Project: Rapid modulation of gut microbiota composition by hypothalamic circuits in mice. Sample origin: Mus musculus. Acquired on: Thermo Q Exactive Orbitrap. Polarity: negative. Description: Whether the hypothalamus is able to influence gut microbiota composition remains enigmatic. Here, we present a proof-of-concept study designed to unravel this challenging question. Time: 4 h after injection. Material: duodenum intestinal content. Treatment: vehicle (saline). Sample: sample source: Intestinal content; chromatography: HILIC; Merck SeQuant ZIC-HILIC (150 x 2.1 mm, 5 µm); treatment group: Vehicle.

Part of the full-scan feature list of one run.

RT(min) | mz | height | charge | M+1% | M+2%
8.02 | 122.026 | 5.1e4 | - | - | -
8.02 | 489.218 | 3.7e4 | - | - | -
8.08 | 852.578 | 5.2e5 | - | - | -
8.08 | 471.282 | 3.8e4 | - | - | -
8.13 | 850.563 | 6.4e5 | 1 | 54 | -
8.13 | 274.096 | 2.3e5 | - | - | -
8.13 | 150.024 | 2.3e5 | - | - | -
8.13 | 91.028 | 2.0e5 | - | - | -
8.13 | 542.319 | 7.8e4 | - | - | -
8.13 | 185.057 | 2.5e4 | - | - | -
8.19 | 215.140 | 6.7e5 | - | - | -
8.19 | 385.246 | 5.0e5 | 1 | 18 | -
8.19 | 348.193 | 1.4e5 | - | - | -
8.24 | 800.547 | 3.0e5 | - | - | -
8.24 | 524.298 | 2.8e5 | - | - | -
8.24 | 256.094 | 1.3e5 | - | - | -
8.24 | 514.324 | 1.3e5 | - | - | -
8.24 | 676.341 | 6.7e4 | - | - | -
8.30 | 397.246 | 7.6e5 | 1 | 22 | -
8.30 | 313.177 | 4.2e5 | - | - | -
8.30 | 248.114 | 3.3e5 | - | - | -
8.30 | 358.199 | 2.8e5 | - | - | -
8.30 | 188.094 | 2.3e5 | - | - | -
8.30 | 161.047 | 1.6e5 | - | - | -
8.30 | 144.104 | 1.6e5 | - | - | -
8.30 | 89.177 | 1.4e5 | - | - | -
8.30 | 441.272 | 1.4e5 | - | - | -
8.30 | 475.256 | 1.2e5 | - | - | -
8.30 | 173.096 | 1.1e5 | - | - | -
8.30 | 378.204 | 1.1e5 | - | - | -
8.30 | 194.113 | 9.7e4 | - | - | -
8.30 | 143.036 | 9.2e4 | - | - | -
8.30 | 272.125 | 9.0e4 | - | - | -
8.30 | 470.298 | 5.2e4 | - | - | -
8.30 | 816.578 | 4.6e4 | - | - | -
8.30 | 269.088 | 3.4e4 | - | - | -
8.30 | 792.534 | 3.3e4 | - | - | -
8.30 | 403.307 | 2.0e4 | - | - | -
8.35 | 213.125 | 5.2e5 | - | - | -
8.35 | 184.075 | 2.9e5 | - | - | -
